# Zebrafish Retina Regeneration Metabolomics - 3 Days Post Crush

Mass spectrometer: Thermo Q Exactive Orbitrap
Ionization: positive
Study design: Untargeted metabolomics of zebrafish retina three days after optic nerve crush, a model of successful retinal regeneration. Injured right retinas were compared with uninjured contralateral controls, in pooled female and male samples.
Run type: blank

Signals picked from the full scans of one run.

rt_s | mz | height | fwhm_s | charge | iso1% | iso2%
570 | 229.945 | 4.6e4 | 23 | - | - | -
570 | 271.227 | 2.6e4 | 14 | - | - | -
572 | 522.838 | 5.4e4 | 45 | - | - | -
572 | 177.112 | 2.8e4 | 10 | - | - | -
572 | 75.100 | 2.6e4 | 37 | - | - | -
572 | 123.044 | 2.5e4 | 13 | - | - | -
573 | 460.817 | 4.0e4 | 41 | - | - | -
573 | 201.123 | 2.6e4 | 31 | - | - | -
574 | 99.056 | 2.9e4 | 52 | - | - | -
574 | 288.253 | 2.4e4 | 7 | - | - | -
575 | 251.200 | 2.2e4 | 10 | - | - | -
577 | 252.189 | 2.6e4 | 18 | - | - | -
577 | 172.133 | 2.5e4 | 7 | - | - | -
579 | 164.136 | 2.7e4 | 10 | - | - | -
579 | 140.996 | 2.3e4 | 6 | - | - | -
579 | 210.906 | 2.1e4 | 9 | - | - | -
580 | 187.096 | 2.7e4 | 8 | - | - | -
581 | 179.143 | 2.7e4 | 7 | - | - | -
581 | 240.092 | 2.7e4 | 6 | - | - | -
582 | 235.206 | 3.0e4 | 31 | - | - | -
582 | 240.131 | 2.8e4 | 36 | - | - | -
582 | 81.045 | 2.6e4 | 17 | - | - | -
582 | 102.055 | 2.4e4 | 5 | - | - | -
583 | 424.846 | 4.1e4 | 103 | - | - | -
583 | 190.148 | 4.1e4 | 21 | - | - | -
583 | 115.088 | 2.7e4 | 18 | - | - | -
584 | 360.024 | 2.3e4 | 7 | - | - | -
585 | 272.906 | 6.2e4 | 103 | - | - | -
585 | 245.945 | 5.8e4 | 144 | - | - | -
585 | 206.152 | 4.2e4 | 53 | - | - | -
585 | 288.253 | 2.1e4 | 4 | - | - | -
586 | 274.900 | 3.5e4 | 88 | - | - | -
586 | 393.291 | 3.2e4 | 50 | - | - | -
586 | 177.127 | 2.9e4 | 10 | - | - | -
586 | 204.123 | 2.5e4 | 9 | - | - | -
586 | 177.112 | 2.3e4 | 10 | - | - | -
587 | 378.840 | 3.9e4 | 82 | - | - | -
587 | 309.203 | 3.1e4 | 19 | - | - | -
587 | 264.253 | 3.0e4 | 19 | - | - | -
587 | 445.120 | 2.5e4 | 17 | - | - | -
588 | 192.148 | 4.4e4 | 182 | - | - | -
589 | 214.002 | 3.8e4 | 133 | - | - | -
590 | 190.148 | 4.3e4 | 9 | - | - | -
590 | 200.974 | 4.0e4 | 9 | - | - | -
590 | 199.101 | 3.0e4 | 29 | - | - | -
590 | 334.303 | 2.6e4 | 22 | - | - | -
590 | 112.121 | 2.6e4 | 18 | - | - | -
590 | 340.865 | 2.3e4 | 9 | - | - | -
592 | 110.060 | 2.7e4 | 27 | - | - | -
592 | 193.107 | 2.6e4 | 6 | - | - | -
593 | 460.868 | 5.9e4 | 98 | - | - | -
593 | 128.071 | 3.4e4 | 39 | - | - | -
594 | 142.918 | 4.5e4 | 116 | - | - | -
594 | 269.175 | 2.8e4 | 17 | - | - | -
594 | 201.123 | 2.8e4 | 13 | - | - | -
594 | 253.216 | 2.8e4 | 12 | - | - | -
594 | 293.196 | 2.2e4 | 6 | - | - | -
595 | 288.253 | 3.1e4 | 13 | - | - | -
595 | 85.065 | 2.5e4 | 7 | - | - | -
596 | 217.159 | 2.3e4 | 4 | - | - | -
596 | 162.058 | 2.3e4 | 13 | - | - | -
597 | 296.882 | 2.7e4 | 9 | - | - | -
597 | 115.088 | 2.7e4 | 8 | - | - | -
597 | 109.076 | 2.6e4 | 29 | - | - | -
597 | 223.988 | 2.4e4 | 9 | - | - | -
598 | 190.148 | 3.6e4 | 16 | - | - | -
598 | 165.127 | 3.3e4 | 31 | - | - | -
598 | 346.859 | 3.1e4 | 86 | - | - | -
598 | 168.123 | 2.6e4 | 25 | - | - | -
598 | 384.967 | 2.5e4 | 14 | - | - | -
598 | 352.887 | 2.4e4 | 6 | - | - | -
599 | 128.951 | 2.7e4 | 34 | - | - | -
599 | 108.045 | 2.4e4 | 8 | - | - | -
600 | 292.934 | 2.9e4 | 54 | - | - | -
600 | 271.227 | 2.5e4 | 16 | - | - | -
602 | 360.362 | 2.8e4 | 58 | - | - | -
602 | 88.953 | 2.2e4 | 6 | - | - | -
603 | 323.080 | 3.6e4 | 41 | - | - | -
603 | 112.112 | 3.4e4 | 65 | - | - | -
603 | 252.189 | 2.9e4 | 34 | - | - | -
603 | 191.141 | 2.4e4 | 15 | - | - | -
606 | 213.148 | 3.0e4 | 13 | - | - | -
606 | 115.088 | 3.0e4 | 13 | - | - | -
606 | 193.107 | 2.6e4 | 23 | - | - | -
606 | 159.102 | 2.6e4 | 20 | - | - | -
606 | 108.074 | 2.3e4 | 24 | - | - | -
607 | 332.331 | 3.0e4 | 47 | - | - | -
607 | 72.938 | 2.4e4 | 6 | - | - | -
607 | 293.196 | 2.3e4 | 9 | - | - | -
608 | 129.139 | 5.5e4 | 45 | - | - | -
608 | 157.170 | 3.0e4 | 17 | - | - | -
609 | 178.059 | 3.2e4 | 64 | - | - | -
609 | 240.131 | 2.9e4 | 38 | - | - | -
609 | 136.062 | 2.5e4 | 10 | - | - | -
609 | 187.096 | 2.3e4 | 15 | - | - | -
611 | 188.128 | 3.2e4 | 82 | - | - | -
611 | 399.250 | 2.9e4 | 8 | - | - | -
611 | 242.284 | 2.7e4 | 15 | - | - | -
611 | 269.175 | 2.4e4 | 5 | - | - | -
612 | 199.133 | 3.4e4 | 49 | - | - | -
